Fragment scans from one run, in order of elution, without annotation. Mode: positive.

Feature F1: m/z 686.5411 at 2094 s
686.5375 100.0%
431.0936 41.4%
343.0207 30.9%
341.0184 24.7%
669.5438 21.1%
430.0924 20.3%
429.0932 20.1%
343.3336 18.9%
429.0762 14.3%
357.0580 13.9%
356.0720 13.9%
221.0863 10.9%
669.4995 10.6%
267.0030 10.0%
402.9893 9.8%
341.0036 9.8%
342.0289 9.1%
357.0830 8.5%
355.0714 7.7%
353.2150 7.7%
281.0589 6.8%
267.0183 6.7%
413.2925 6.6%
133.0854 6.1%
267.9978 6.0%
207.0386 5.3%
73.0509 5.2%
429.1101 5.1%

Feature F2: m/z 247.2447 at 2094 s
124.0848 100.0%
148.0884 22.5%
165.1155 16.8%
202.0490 12.4%
66.0367 7.1%
107.0657 4.5%

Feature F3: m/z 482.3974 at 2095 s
482.3948 100.0%
133.0840 17.9%
283.1702 16.3%
93.0699 7.5%
96.0837 3.8%
226.2162 2.9%
81.0719 1.7%

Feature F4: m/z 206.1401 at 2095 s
128.0481 100.0%
118.0699 96.0%
88.0470 82.9%
149.0308 36.0%
103.0554 29.9%

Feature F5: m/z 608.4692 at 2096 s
309.2802 100.0%
563.4458 37.4%
237.1065 25.8%
591.4221 14.4%
563.4819 14.0%
209.1065 11.4%
237.1318 9.1%
111.0484 6.2%
209.1179 5.7%
80.9493 3.5%

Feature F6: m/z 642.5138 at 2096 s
642.5165 100.0%
625.4995 38.3%
299.2983 18.7%
133.0873 16.3%
89.0630 9.2%
415.2574 9.1%
177.1191 8.0%
309.1854 5.3%
221.1391 2.2%
89.0536 2.1%
625.4576 1.9%
125.1258 1.7%

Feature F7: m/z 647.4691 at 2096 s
484.3635 100.0%

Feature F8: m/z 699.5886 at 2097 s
699.5920 100.0%
682.4668 24.7%
426.3141 19.5%
682.5139 16.5%
120.0888 10.4%
243.8479 4.9%
119.0841 3.4%

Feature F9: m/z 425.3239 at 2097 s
365.2006 100.0%
281.1309 54.9%
309.1152 23.0%
81.0718 17.7%

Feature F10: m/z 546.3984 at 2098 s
528.4758 100.0%
529.3828 35.3%
528.4911 35.3%
95.0833 34.9%
335.2594 18.7%
80.9549 4.6%

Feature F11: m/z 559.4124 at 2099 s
80.9486 100.0%

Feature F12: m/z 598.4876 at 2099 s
598.4838 100.0%
581.4605 93.4%
133.0898 28.1%
371.2227 26.4%
343.3175 12.7%
89.0622 11.5%
177.1138 8.1%
57.0730 5.7%
71.0874 5.1%
221.1304 4.5%
581.4873 3.7%
343.3311 2.8%
299.2984 2.6%

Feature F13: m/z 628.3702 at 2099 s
628.3687 100.0%
404.1215 18.6%
267.0069 14.7%
516.2274 14.1%
415.2365 8.2%
136.0367 7.1%
73.0480 2.6%
89.0605 2.4%
516.2664 2.3%
95.0462 2.0%

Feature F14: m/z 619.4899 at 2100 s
619.4923 100.0%
80.9512 5.4%

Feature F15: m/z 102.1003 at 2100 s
58.0673 100.0%
74.0971 13.0%
72.0830 10.4%
59.0661 3.5%

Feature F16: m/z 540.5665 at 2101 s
311.2940 100.0%
256.2621 89.8%
283.2629 57.0%
284.2944 50.8%
274.2797 6.8%
538.7968 5.4%
88.0751 4.3%
256.2365 4.2%
102.0924 3.5%
302.3083 2.6%
95.0838 2.3%
310.3180 2.3%
70.0662 2.0%

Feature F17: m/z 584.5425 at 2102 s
584.5482 100.0%
283.2654 31.5%
311.2889 18.9%
412.2263 10.9%
300.2670 8.1%
371.2269 7.7%
328.3040 7.3%
328.3156 7.3%
311.3130 4.7%
300.2813 4.6%
146.1019 3.2%

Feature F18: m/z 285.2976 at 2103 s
285.2967 100.0%
174.8672 14.6%
215.8892 12.2%
202.8564 11.8%
57.0751 4.2%

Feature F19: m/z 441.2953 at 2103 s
149.1341 100.0%

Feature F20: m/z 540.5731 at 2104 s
311.2948 100.0%
256.2628 97.8%
283.2609 65.4%
284.2948 58.3%
274.2760 7.6%
302.3054 5.7%
88.0765 4.4%
102.0891 4.0%
538.7822 2.5%
312.3286 2.3%
57.0708 2.3%
83.0838 2.1%

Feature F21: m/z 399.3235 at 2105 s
175.0141 100.0%
77.0399 16.2%
399.3258 15.6%
156.9994 7.7%
147.1039 4.1%
81.0682 4.0%

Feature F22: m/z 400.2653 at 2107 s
175.0125 100.0%
176.0169 26.3%
78.0416 10.2%
157.0005 6.2%
95.0497 4.8%
174.0136 4.4%
77.0430 4.4%

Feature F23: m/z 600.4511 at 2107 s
415.2430 100.0%
133.0872 42.5%
295.3102 21.1%

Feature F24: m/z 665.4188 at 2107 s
665.4274 100.0%
665.5106 39.7%
665.5615 12.7%
665.3882 6.4%
665.5345 4.8%

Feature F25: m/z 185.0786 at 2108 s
57.9373 100.0%
98.9604 89.5%
58.9447 35.8%
126.9689 18.4%
84.9454 15.6%
168.0762 14.1%
114.9564 13.1%
167.0759 12.3%
85.9417 12.0%
99.9666 8.8%
182.0612 7.3%
115.0539 7.3%
115.9639 5.9%
155.0584 5.1%
102.9346 4.8%
128.0625 4.6%
70.0655 4.5%
74.9406 3.5%
99.9707 2.7%
55.0559 2.0%

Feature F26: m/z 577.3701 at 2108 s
577.3622 100.0%
447.3151 7.5%

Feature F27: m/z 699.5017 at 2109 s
699.5096 100.0%
682.4543 81.9%
654.4480 30.0%
552.5031 9.2%
119.0749 4.3%

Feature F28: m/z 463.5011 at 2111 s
376.3983 100.0%
376.3828 66.5%
119.0854 32.1%
199.2088 31.2%
57.0725 16.7%
289.9270 12.5%

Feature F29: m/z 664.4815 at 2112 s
532.4424 100.0%
383.1324 76.9%
283.2565 55.1%
440.2089 53.2%
552.3389 45.2%
233.1016 45.2%
283.2704 35.6%
608.3840 31.3%
327.0788 30.6%
496.2916 28.3%
384.1419 24.8%
307.2697 22.2%
608.3614 20.8%
215.0960 18.6%
496.2726 14.6%
115.0956 13.6%
383.1557 12.8%

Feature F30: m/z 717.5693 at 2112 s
559.4648 100.0%
461.3509 60.5%

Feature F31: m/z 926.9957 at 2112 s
532.5759 100.0%
198.2282 27.0%

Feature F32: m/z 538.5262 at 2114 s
283.0484 100.0%
281.0531 81.6%
505.1047 50.0%
417.0345 34.1%
267.0299 31.8%
309.2818 19.6%
221.0885 16.6%
327.9651 15.1%
538.5257 12.9%
147.0594 10.1%
274.2642 9.2%
87.0513 7.8%
328.9734 7.6%
148.0786 6.8%
341.0117 5.1%
282.0559 4.7%
149.0634 3.4%

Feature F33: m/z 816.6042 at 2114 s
816.6083 100.0%
283.2594 25.0%

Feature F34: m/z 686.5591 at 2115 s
431.0974 100.0%
343.0223 79.0%
523.4629 67.3%
523.4819 46.3%
402.9750 45.9%
185.0795 42.8%
413.2997 40.2%
341.0185 38.9%
342.0172 32.6%
413.2861 32.6%
355.0653 31.0%
441.3214 28.8%
686.5693 27.9%
207.0314 26.3%
430.0817 26.3%
267.0024 26.2%
343.0071 25.4%
357.0718 24.4%
340.9996 21.1%
71.0917 20.9%
281.0579 19.2%
430.1086 19.0%
429.0973 19.0%
355.0501 17.2%
221.0830 15.8%
523.5065 15.7%
342.7836 12.7%
147.0667 11.1%

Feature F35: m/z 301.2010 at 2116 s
101.0582 100.0%
95.0835 64.7%
111.0408 26.2%

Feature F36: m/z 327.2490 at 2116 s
98.9853 100.0%
152.0600 52.0%
174.9900 24.9%
251.0546 24.2%
77.0430 18.6%
215.0205 17.2%
153.0667 13.1%
233.0365 12.6%
168.0654 12.2%
80.9731 11.6%
228.1008 10.7%
174.0268 6.2%
229.1036 3.6%
80.9488 2.1%

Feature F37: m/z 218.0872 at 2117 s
200.1296 100.0%
84.0827 17.6%
156.1001 17.3%
182.1111 5.6%
91.0571 5.3%
70.0654 4.6%
135.0850 4.3%
86.0612 3.9%
138.0913 3.3%
69.0334 3.1%
200.0892 2.6%
128.1016 2.1%

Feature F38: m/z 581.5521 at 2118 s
343.3448 100.0%
282.2802 80.6%
563.5969 56.9%
325.3194 54.0%
174.0100 15.8%
283.2664 10.1%

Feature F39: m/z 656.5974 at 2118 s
656.6048 100.0%
400.3589 55.5%
638.5937 37.5%
399.3481 31.4%
411.2875 16.0%
269.2465 12.9%
100.0769 5.9%
89.0623 3.7%

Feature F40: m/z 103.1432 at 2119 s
58.0668 100.0%
59.0713 15.9%
74.0983 9.5%
72.0786 5.8%
75.1014 2.4%

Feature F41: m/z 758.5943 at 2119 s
281.0492 100.0%
503.1053 52.3%
429.0848 43.0%
355.0652 38.5%
341.0172 37.3%
758.6046 30.7%
429.0670 15.1%
415.0537 12.8%
326.9580 11.4%
221.0895 10.9%
266.9911 10.3%
415.0149 9.6%
73.0495 8.1%
207.0280 6.8%
341.0308 6.1%
147.0562 5.7%
429.1100 5.0%
207.0479 4.5%
503.1340 3.5%

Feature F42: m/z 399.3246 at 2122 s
175.0121 100.0%
353.3137 38.7%
381.3188 33.5%
381.2962 20.1%
363.2923 19.6%
145.1006 16.6%
173.1315 13.6%
219.1395 10.2%
135.1178 8.0%
123.1196 7.6%
95.0917 6.7%
67.0579 5.6%
255.2012 5.5%
147.1178 4.2%

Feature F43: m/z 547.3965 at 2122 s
305.1346 100.0%
193.0128 50.8%

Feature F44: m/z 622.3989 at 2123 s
622.3976 100.0%
476.3531 12.1%
463.2982 6.5%

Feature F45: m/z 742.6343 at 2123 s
707.6035 100.0%
441.3391 92.3%
341.3107 15.3%
607.5601 14.1%
157.0669 13.3%
725.6155 11.2%
440.3475 6.5%
607.5897 5.0%
101.0392 3.6%
608.5755 3.5%
440.3239 3.0%
385.3184 2.8%
267.2724 2.3%
385.3007 2.1%

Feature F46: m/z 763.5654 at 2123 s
763.5661 100.0%
747.6033 2.7%
705.5521 1.3%
533.3397 1.2%

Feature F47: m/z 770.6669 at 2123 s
770.6614 100.0%
441.3391 2.8%
441.3286 1.7%
707.5721 1.4%
497.3750 1.2%

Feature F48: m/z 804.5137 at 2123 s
804.5127 100.0%
538.2566 23.6%
418.2143 12.3%
449.2037 6.4%
271.9998 6.2%
714.4833 6.0%
538.2855 5.2%
448.2136 4.8%
372.1713 4.4%
417.1984 3.1%
374.1832 1.5%
223.9761 1.1%

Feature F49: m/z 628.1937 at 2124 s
355.0689 100.0%
371.0995 96.4%
281.0506 69.6%
266.9969 55.9%
341.0197 33.0%
223.0664 22.7%
429.0829 21.4%
207.0357 18.7%
265.0145 13.2%
73.0484 10.5%
248.9849 9.3%
207.0247 6.7%
429.1018 6.1%
445.1055 5.2%
297.0776 5.1%
445.1254 4.7%
250.9734 3.9%
324.9820 3.5%
190.9999 2.7%
297.0929 2.5%
133.0114 2.3%
516.2521 2.2%
225.0310 2.2%

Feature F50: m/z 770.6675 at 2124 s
770.6581 100.0%
707.6149 6.5%
689.5452 3.2%
441.3313 1.9%
80.9473 0.8%

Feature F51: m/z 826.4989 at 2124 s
329.2409 100.0%
440.2010 50.3%
482.1946 31.6%

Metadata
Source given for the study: vinegar
MS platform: Agilent 5977B,  TripleTOF5600
Material: commercial vinegar
Data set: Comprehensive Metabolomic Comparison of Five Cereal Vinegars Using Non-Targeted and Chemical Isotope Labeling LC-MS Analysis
